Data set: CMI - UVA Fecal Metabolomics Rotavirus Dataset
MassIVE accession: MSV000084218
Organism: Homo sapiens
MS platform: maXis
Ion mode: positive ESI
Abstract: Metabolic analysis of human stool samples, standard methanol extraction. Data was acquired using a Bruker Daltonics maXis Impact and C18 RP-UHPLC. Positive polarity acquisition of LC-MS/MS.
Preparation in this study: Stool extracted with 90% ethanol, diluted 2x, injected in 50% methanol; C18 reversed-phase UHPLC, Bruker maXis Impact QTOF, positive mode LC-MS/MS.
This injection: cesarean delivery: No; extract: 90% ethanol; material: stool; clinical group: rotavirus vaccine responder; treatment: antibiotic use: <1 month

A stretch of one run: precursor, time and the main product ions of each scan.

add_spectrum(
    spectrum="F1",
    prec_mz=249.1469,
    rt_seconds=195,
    peaks={85.065: 48, 91.051: 59, 131.052: 42, 133.056: 73, 133.101: 43, 139.113: 43, 142.085: 42, 151.046: 50, 151.076: 49, 167.000: 42, 171.142: 52, 174.064: 57, 190.119: 47, 191.072: 42, 191.114: 43, 233.154: 62, 237.115: 49, 249.148: 999}
)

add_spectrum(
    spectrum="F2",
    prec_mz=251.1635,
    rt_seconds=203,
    peaks={86.095: 74, 94.066: 85, 98.064: 91, 107.087: 86, 111.048: 59, 125.095: 113, 132.083: 90, 155.104: 127, 158.069: 79, 171.103: 70, 183.077: 58, 190.129: 56, 193.123: 90, 206.102: 58, 207.158: 105, 217.121: 63, 222.135: 60, 251.163: 999}
)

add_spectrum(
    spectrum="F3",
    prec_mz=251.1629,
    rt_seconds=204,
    peaks={83.049: 26, 94.065: 46, 107.089: 34, 109.100: 28, 121.099: 39, 123.040: 24, 164.091: 25, 169.124: 40, 182.157: 25, 195.025: 34, 197.138: 35, 206.156: 49, 216.102: 48, 233.153: 35, 235.136: 37, 236.126: 36, 238.107: 29, 251.162: 999}
)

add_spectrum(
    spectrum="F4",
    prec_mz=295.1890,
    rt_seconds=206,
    peaks={79.054: 71, 81.071: 110, 91.053: 54, 99.044: 54, 99.081: 74, 119.084: 70, 135.115: 54, 143.110: 65, 149.094: 57, 159.110: 65, 161.093: 66, 182.116: 55, 199.110: 57, 209.113: 71, 261.184: 50, 293.173: 128, 293.223: 127, 295.187: 999}
)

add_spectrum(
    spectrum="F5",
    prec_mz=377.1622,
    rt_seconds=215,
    peaks={105.033: 98, 160.991: 186, 179.002: 185, 197.012: 206, 197.084: 71, 206.090: 91, 215.023: 138, 258.102: 999, 295.085: 80}
)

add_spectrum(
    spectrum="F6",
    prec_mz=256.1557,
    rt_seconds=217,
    peaks={105.035: 236, 117.090: 79, 163.076: 999, 164.079: 113, 179.001: 50, 239.132: 83, 245.099: 49}
)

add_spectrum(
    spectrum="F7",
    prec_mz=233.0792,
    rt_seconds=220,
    peaks={83.085: 72, 93.069: 82, 95.088: 80, 97.103: 150, 116.989: 72, 125.099: 105, 133.101: 82, 135.064: 88, 151.056: 72, 179.033: 72, 190.091: 72, 196.093: 97, 199.026: 88, 199.135: 212, 210.087: 88, 217.143: 366, 224.094: 129, 233.081: 999}
)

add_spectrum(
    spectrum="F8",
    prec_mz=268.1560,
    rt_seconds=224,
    peaks={79.058: 275, 81.072: 152, 94.069: 155, 95.048: 187, 134.064: 228, 155.110: 158, 159.053: 155, 167.100: 168, 171.072: 155, 180.070: 209, 180.144: 190, 202.116: 161, 222.156: 225, 236.170: 149, 241.105: 168, 249.123: 158, 260.167: 190, 268.155: 999}
)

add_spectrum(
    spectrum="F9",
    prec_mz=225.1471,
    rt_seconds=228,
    peaks={107.073: 624, 123.082: 828, 125.060: 636, 137.096: 681, 138.089: 704, 143.068: 545, 147.115: 624, 149.140: 624, 151.110: 851, 156.086: 556, 161.081: 522, 185.087: 579, 188.122: 500, 193.007: 828, 196.129: 999, 198.135: 567, 207.137: 613, 209.021: 613}
)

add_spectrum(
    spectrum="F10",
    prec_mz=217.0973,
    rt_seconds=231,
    peaks={86.059: 122, 100.993: 155, 106.039: 119, 120.992: 119, 132.104: 174, 142.081: 213, 143.105: 116, 153.043: 155, 172.074: 135, 174.114: 158, 175.150: 129, 176.094: 132, 183.017: 132, 186.101: 116, 197.018: 206, 206.918: 119, 215.020: 135, 217.099: 999}
)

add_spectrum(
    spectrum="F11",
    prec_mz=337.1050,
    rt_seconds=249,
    peaks={79.054: 82, 85.067: 42, 335.220: 999, 337.107: 741}
)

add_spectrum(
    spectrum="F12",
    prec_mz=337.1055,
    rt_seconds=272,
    peaks={335.220: 999, 337.107: 788}
)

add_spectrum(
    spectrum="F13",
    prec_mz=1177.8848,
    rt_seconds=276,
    peaks={357.279: 999, 358.282: 267, 375.291: 302, 376.294: 66, 393.299: 52, 749.571: 54, 785.593: 289, 786.598: 127, 787.599: 42}
)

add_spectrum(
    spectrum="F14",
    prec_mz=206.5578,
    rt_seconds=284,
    peaks={77.035: 106, 81.035: 75, 105.034: 999, 106.037: 203, 109.065: 104, 110.958: 65, 117.001: 108, 134.094: 53, 136.972: 55, 145.106: 122, 150.087: 53, 160.990: 79, 164.151: 61, 168.973: 58, 179.004: 135, 195.050: 120, 197.014: 367, 201.004: 61}
)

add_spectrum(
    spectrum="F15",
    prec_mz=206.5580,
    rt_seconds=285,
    peaks={77.040: 41, 81.035: 54, 87.047: 57, 97.099: 45, 105.034: 999, 106.037: 137, 107.059: 44, 121.045: 61, 132.974: 50, 146.977: 58, 160.992: 136, 161.993: 42, 163.120: 42, 165.994: 106, 179.003: 229, 184.009: 82, 197.012: 283, 198.014: 82}
)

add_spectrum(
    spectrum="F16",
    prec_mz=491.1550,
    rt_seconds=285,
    peaks={105.034: 264, 149.060: 296, 160.991: 118, 179.003: 105, 197.012: 80, 215.022: 63, 334.097: 999, 335.099: 76, 475.106: 42}
)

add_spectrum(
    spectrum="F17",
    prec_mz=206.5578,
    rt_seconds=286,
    peaks={81.070: 71, 95.051: 73, 105.033: 999, 106.047: 74, 109.100: 80, 129.097: 67, 149.097: 74, 150.131: 58, 160.991: 177, 164.149: 61, 167.028: 60, 179.004: 149, 179.973: 52, 197.014: 307, 199.009: 48, 200.981: 54, 202.021: 56, 204.059: 61}
)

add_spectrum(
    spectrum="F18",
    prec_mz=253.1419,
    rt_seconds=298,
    peaks={79.057: 81, 95.085: 81, 99.040: 66, 121.064: 49, 121.103: 49, 138.979: 78, 139.069: 57, 147.029: 52, 153.129: 49, 160.057: 49, 177.130: 102, 191.111: 52, 193.052: 63, 197.136: 69, 231.098: 54, 235.176: 87, 237.171: 63, 253.143: 999}
)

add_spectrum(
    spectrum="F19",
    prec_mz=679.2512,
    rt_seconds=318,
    peaks={337.105: 999, 338.109: 179, 365.138: 552, 366.140: 124}
)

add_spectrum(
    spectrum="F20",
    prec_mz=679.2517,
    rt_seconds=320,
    peaks={89.058: 62, 119.087: 58, 133.088: 42, 149.060: 67, 149.099: 71, 163.080: 47, 177.117: 84, 215.143: 42, 291.203: 43, 337.107: 999, 338.108: 92, 339.115: 59, 365.136: 568, 366.141: 179, 367.142: 59, 676.419: 64, 676.909: 104, 677.411: 81}
)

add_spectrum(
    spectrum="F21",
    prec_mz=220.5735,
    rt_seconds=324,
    peaks={77.038: 85, 105.033: 999, 106.036: 43, 108.975: 50, 118.079: 44, 128.964: 43, 147.978: 106, 160.998: 80, 161.093: 40, 163.077: 95, 179.001: 270, 181.987: 41, 197.011: 124, 201.988: 51, 204.971: 65, 215.021: 282}
)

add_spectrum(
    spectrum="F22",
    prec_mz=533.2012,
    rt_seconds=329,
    peaks={105.033: 435, 106.037: 45, 160.991: 106, 163.076: 322, 164.080: 42, 179.003: 111, 197.013: 108, 215.023: 69, 301.111: 197, 362.129: 999, 363.132: 118, 399.113: 61, 503.140: 140, 504.142: 47, 521.147: 44}
)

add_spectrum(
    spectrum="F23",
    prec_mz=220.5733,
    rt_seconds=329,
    peaks={81.071: 65, 95.048: 54, 105.034: 999, 106.037: 141, 106.977: 42, 113.100: 45, 116.998: 49, 127.077: 45, 160.993: 165, 163.076: 370, 164.080: 110, 179.003: 186, 196.989: 70, 197.017: 255, 207.955: 43, 209.061: 67, 215.025: 260}
)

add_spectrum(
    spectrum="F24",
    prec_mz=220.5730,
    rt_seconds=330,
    peaks={77.038: 99, 105.033: 999, 160.990: 43, 163.078: 130, 164.077: 82, 179.001: 71, 197.014: 97, 215.023: 145}
)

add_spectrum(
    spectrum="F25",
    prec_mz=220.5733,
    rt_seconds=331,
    peaks={105.033: 999, 106.036: 97, 160.993: 79, 163.075: 306, 197.014: 184, 209.068: 46, 215.022: 87}
)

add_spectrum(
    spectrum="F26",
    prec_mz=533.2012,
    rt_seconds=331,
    peaks={89.058: 74, 105.034: 362, 133.086: 66, 160.992: 80, 163.076: 248, 179.003: 83, 197.012: 66, 215.025: 61, 301.110: 232, 362.128: 999, 363.131: 152, 399.113: 57, 503.139: 97, 504.142: 50, 521.148: 62}
)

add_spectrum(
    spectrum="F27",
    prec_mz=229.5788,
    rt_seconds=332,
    peaks={93.060: 93, 96.086: 93, 101.024: 141, 105.035: 879, 106.962: 124, 134.959: 90, 154.957: 121, 156.102: 110, 160.992: 810, 165.996: 203, 179.003: 376, 180.008: 90, 181.951: 127, 186.953: 124, 197.015: 586, 198.182: 103, 209.063: 279, 215.025: 999}
)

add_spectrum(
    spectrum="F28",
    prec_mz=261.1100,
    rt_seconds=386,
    peaks={80.947: 88, 111.118: 92, 113.061: 74, 115.967: 85, 123.117: 108, 133.099: 72, 134.866: 52, 150.874: 63, 156.090: 63, 159.119: 106, 163.153: 50, 166.989: 47, 172.971: 74, 183.103: 72, 189.065: 90, 237.133: 77, 243.217: 74, 261.113: 999}
)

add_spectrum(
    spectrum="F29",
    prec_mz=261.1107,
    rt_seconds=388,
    peaks={75.037: 76, 91.053: 110, 119.111: 72, 137.137: 65, 159.118: 34, 168.075: 54, 183.176: 89, 187.100: 67, 191.003: 56, 205.038: 74, 213.071: 76, 216.114: 96, 243.885: 67, 251.078: 67, 261.112: 999}
)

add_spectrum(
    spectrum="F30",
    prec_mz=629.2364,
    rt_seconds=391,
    peaks={85.102: 61, 133.085: 99, 161.902: 45, 169.099: 50, 170.083: 47, 221.128: 52, 241.250: 66, 252.152: 46, 261.111: 148, 262.114: 55, 337.112: 86, 371.171: 52, 409.129: 105, 611.474: 112, 612.479: 62, 627.326: 53, 627.430: 55, 629.239: 999}
)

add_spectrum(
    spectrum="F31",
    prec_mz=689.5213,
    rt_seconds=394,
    peaks={208.994: 62, 239.238: 72, 240.131: 188, 241.021: 87, 241.128: 65, 243.020: 45, 353.266: 48, 354.272: 84, 355.272: 48, 357.750: 65, 358.243: 73, 359.245: 999, 359.748: 492, 360.245: 468, 360.745: 213, 361.245: 51, 405.214: 76, 479.252: 62}
)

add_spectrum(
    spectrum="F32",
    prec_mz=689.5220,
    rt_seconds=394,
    peaks={166.984: 52, 208.995: 84, 239.238: 58, 240.131: 155, 241.023: 117, 243.020: 62, 313.276: 54, 353.268: 51, 354.269: 81, 355.275: 69, 357.747: 55, 358.246: 60, 359.245: 999, 359.746: 433, 360.244: 448, 360.744: 149, 361.242: 63, 405.215: 112}
)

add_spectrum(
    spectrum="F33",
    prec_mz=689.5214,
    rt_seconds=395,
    peaks={95.085: 56, 166.986: 59, 208.996: 92, 210.992: 63, 239.235: 60, 240.130: 172, 241.022: 139, 241.129: 58, 353.269: 49, 354.271: 78, 355.272: 59, 358.246: 74, 359.246: 999, 359.747: 435, 360.244: 498, 360.745: 157, 361.244: 56, 405.215: 96}
)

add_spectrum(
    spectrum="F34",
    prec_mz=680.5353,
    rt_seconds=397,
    peaks={350.259: 172, 350.762: 70, 353.268: 999, 354.272: 161}
)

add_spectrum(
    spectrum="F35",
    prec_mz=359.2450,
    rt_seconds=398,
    peaks={85.101: 227, 95.084: 593, 105.033: 255, 109.103: 358, 137.130: 215, 163.078: 903, 166.984: 514, 173.010: 223, 173.135: 215, 239.022: 307, 239.235: 454, 241.024: 999, 241.126: 259, 243.019: 302, 247.045: 299, 313.271: 283, 347.190: 290, 359.246: 378}
)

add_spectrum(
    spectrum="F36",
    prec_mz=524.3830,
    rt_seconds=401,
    peaks={85.099: 326, 95.085: 387, 109.100: 377, 148.977: 380, 208.996: 329, 239.239: 999, 240.130: 550, 241.131: 375, 313.273: 576, 314.284: 262, 359.243: 489, 403.223: 273, 405.219: 658, 461.242: 479, 462.255: 278, 479.250: 548, 480.258: 306, 481.252: 296}
)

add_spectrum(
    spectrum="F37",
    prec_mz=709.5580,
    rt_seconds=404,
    peaks={350.255: 56, 353.268: 999, 354.270: 176, 365.134: 56, 379.285: 777, 380.288: 178, 706.485: 42, 707.484: 93}
)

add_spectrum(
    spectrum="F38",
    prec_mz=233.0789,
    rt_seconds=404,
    peaks={83.085: 84, 114.959: 79, 115.965: 104, 120.080: 87, 132.089: 106, 141.982: 99, 149.916: 94, 158.979: 104, 166.986: 141, 175.986: 124, 178.095: 84, 183.088: 141, 186.995: 79, 188.003: 129, 190.003: 267, 190.999: 116, 209.030: 96, 233.079: 999}
)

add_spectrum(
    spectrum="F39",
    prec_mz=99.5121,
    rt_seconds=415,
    peaks={79.002: 164, 83.999: 130, 88.003: 621, 97.009: 999, 98.007: 420}
)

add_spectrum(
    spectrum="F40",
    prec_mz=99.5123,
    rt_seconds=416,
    peaks={79.996: 158, 88.004: 788, 89.003: 53, 96.967: 67, 97.010: 999, 98.008: 459}
)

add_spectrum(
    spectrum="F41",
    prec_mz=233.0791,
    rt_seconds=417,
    peaks={82.946: 121, 101.026: 105, 112.992: 137, 117.067: 140, 117.969: 230, 123.114: 98, 137.095: 121, 153.979: 86, 160.980: 109, 163.087: 191, 163.112: 90, 167.001: 125, 185.044: 152, 216.051: 125, 218.069: 133, 219.020: 94, 233.079: 999}
)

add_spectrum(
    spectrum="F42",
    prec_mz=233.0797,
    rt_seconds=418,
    peaks={131.001: 68, 147.963: 120, 149.012: 112, 149.944: 48, 178.975: 173, 179.005: 152, 189.001: 124, 221.000: 128, 233.079: 999}
)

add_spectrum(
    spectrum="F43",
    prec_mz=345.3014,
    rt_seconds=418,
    peaks={81.066: 92, 83.085: 238, 86.107: 128, 95.084: 259, 105.034: 830, 109.106: 128, 112.053: 95, 116.077: 100, 130.050: 102, 137.128: 95, 163.077: 999, 164.079: 179, 177.017: 105, 191.003: 123, 230.861: 95, 268.105: 115, 325.896: 118, 327.286: 184}
)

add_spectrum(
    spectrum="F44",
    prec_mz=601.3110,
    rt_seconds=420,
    peaks={179.068: 155, 180.071: 19, 205.085: 15, 213.033: 24, 235.090: 17, 259.032: 64, 260.046: 17, 287.107: 18, 315.097: 64, 319.200: 16, 443.192: 23, 443.927: 14, 445.195: 18, 501.266: 23, 527.260: 26, 545.253: 35, 599.384: 15, 601.313: 999}
)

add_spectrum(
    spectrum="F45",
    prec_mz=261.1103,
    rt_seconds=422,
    peaks={94.028: 167, 139.069: 83, 189.161: 101, 191.998: 95, 193.877: 98, 198.967: 54, 201.044: 89, 208.005: 60, 220.898: 72, 228.894: 155, 230.872: 143, 245.221: 69, 261.112: 999}
)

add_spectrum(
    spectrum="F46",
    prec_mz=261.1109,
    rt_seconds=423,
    peaks={76.935: 133, 81.067: 80, 95.084: 68, 115.968: 141, 116.974: 83, 123.118: 70, 129.055: 88, 167.051: 75, 173.085: 90, 189.997: 186, 202.986: 75, 205.028: 113, 212.966: 75, 216.131: 123, 231.089: 80, 237.905: 95, 255.906: 90, 261.108: 999}
)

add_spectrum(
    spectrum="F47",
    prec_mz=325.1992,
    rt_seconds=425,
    peaks={97.097: 60, 98.954: 64, 107.083: 77, 134.067: 82, 150.957: 93, 157.104: 90, 220.864: 112, 225.114: 73, 230.886: 75, 237.115: 84, 240.881: 66, 243.875: 62, 261.896: 203, 279.230: 115, 279.902: 106, 307.188: 77, 323.137: 139, 325.199: 999}
)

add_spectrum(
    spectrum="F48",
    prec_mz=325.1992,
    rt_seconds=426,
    peaks={115.965: 150, 116.971: 128, 147.117: 90, 155.001: 223, 161.123: 98, 195.872: 88, 197.086: 93, 220.874: 98, 233.229: 83, 233.903: 95, 253.105: 125, 254.109: 98, 261.891: 105, 269.141: 100, 284.119: 88, 288.067: 93, 300.882: 83, 325.203: 999}
)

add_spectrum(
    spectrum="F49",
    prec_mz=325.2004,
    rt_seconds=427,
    peaks={80.948: 200, 95.049: 200, 97.106: 170, 136.088: 136, 142.976: 219, 163.071: 124, 182.126: 143, 195.001: 155, 196.140: 117, 249.869: 162, 261.894: 226, 265.251: 147, 268.171: 241, 280.245: 151, 280.916: 275, 281.896: 158, 323.147: 166, 325.199: 999}
)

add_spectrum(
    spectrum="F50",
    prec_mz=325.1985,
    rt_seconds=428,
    peaks={115.964: 162, 118.969: 90, 135.087: 87, 140.987: 98, 143.002: 98, 149.132: 90, 154.076: 98, 154.118: 106, 161.017: 154, 202.857: 115, 207.017: 90, 251.129: 90, 251.224: 90, 261.893: 190, 279.234: 90, 279.893: 120, 286.270: 126, 325.200: 999}
)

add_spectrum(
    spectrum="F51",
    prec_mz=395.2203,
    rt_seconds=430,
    peaks={116.975: 341, 118.967: 216, 143.000: 458, 152.994: 317, 158.994: 277, 173.012: 320, 174.991: 298, 176.987: 253, 184.985: 277, 189.006: 280, 193.018: 232, 313.172: 280, 331.181: 751, 349.193: 663, 351.184: 226, 367.203: 999, 369.197: 290, 372.201: 248}
)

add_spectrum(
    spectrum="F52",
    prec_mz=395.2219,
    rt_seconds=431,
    peaks={116.984: 186, 131.001: 173, 140.985: 189, 142.999: 167, 158.996: 224, 170.995: 205, 174.992: 337, 177.007: 254, 184.988: 159, 185.014: 152, 187.029: 158, 189.008: 302, 199.025: 187, 313.170: 232, 331.177: 631, 349.189: 872, 367.201: 999, 369.193: 279}
)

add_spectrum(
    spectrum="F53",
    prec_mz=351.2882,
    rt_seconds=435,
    peaks={79.035: 65, 147.059: 102, 149.102: 121, 151.038: 90, 158.020: 102, 185.010: 96, 190.989: 71, 191.012: 71, 193.083: 119, 196.139: 76, 230.143: 226, 281.014: 116, 288.040: 82, 331.298: 198, 346.188: 107, 349.160: 73, 349.190: 138, 351.291: 999}
)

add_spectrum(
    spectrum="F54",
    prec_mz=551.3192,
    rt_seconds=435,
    peaks={165.996: 100, 191.002: 98, 199.150: 90, 225.042: 251, 227.022: 83, 236.967: 107, 299.066: 148, 300.065: 177, 301.062: 159, 337.189: 140, 355.075: 212, 356.077: 87, 371.100: 179, 420.246: 92, 538.002: 92, 548.372: 146, 549.295: 118, 551.317: 999}
)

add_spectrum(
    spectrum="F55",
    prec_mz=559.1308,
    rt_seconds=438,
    peaks={123.082: 112, 142.996: 92, 180.113: 105, 221.122: 92, 223.069: 443, 266.994: 148, 267.258: 103, 269.995: 101, 294.906: 114, 317.954: 94, 357.071: 204, 358.060: 110, 417.281: 105, 513.249: 103, 543.700: 101, 557.058: 101, 557.284: 141, 559.133: 999}
)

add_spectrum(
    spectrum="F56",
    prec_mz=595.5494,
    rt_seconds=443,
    peaks={75.026: 55, 77.005: 39, 81.070: 37, 85.101: 34, 89.041: 50, 99.062: 78, 101.040: 58, 117.039: 41, 135.084: 52, 265.106: 41, 311.114: 38, 343.272: 41, 427.155: 51, 511.380: 41, 537.383: 41, 578.529: 35, 593.396: 40, 595.551: 999}
)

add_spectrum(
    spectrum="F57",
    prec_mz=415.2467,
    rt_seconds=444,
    peaks={82.074: 90, 97.062: 138, 114.981: 96, 149.096: 120, 151.987: 99, 167.037: 101, 189.008: 361, 199.001: 103, 199.024: 107, 207.069: 90, 213.035: 101, 237.096: 101, 331.311: 105, 337.176: 112, 339.180: 436, 357.197: 129, 413.133: 88, 415.249: 999}
)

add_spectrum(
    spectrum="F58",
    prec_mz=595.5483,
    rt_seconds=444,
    peaks={117.038: 82, 121.067: 90, 133.100: 71, 138.133: 80, 140.113: 86, 151.112: 80, 153.090: 99, 155.079: 73, 166.091: 101, 219.126: 73, 249.257: 75, 265.138: 110, 295.195: 88, 301.068: 92, 310.319: 108, 337.111: 114, 593.337: 114, 595.548: 999}
)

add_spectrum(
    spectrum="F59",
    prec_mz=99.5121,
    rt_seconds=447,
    peaks={76.932: 92, 78.999: 228, 83.086: 89, 88.005: 885, 89.001: 160, 97.012: 999, 98.005: 280}
)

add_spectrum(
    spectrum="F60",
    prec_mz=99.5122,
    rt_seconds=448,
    peaks={83.994: 81, 84.944: 62, 88.004: 497, 97.010: 999, 98.007: 96}
)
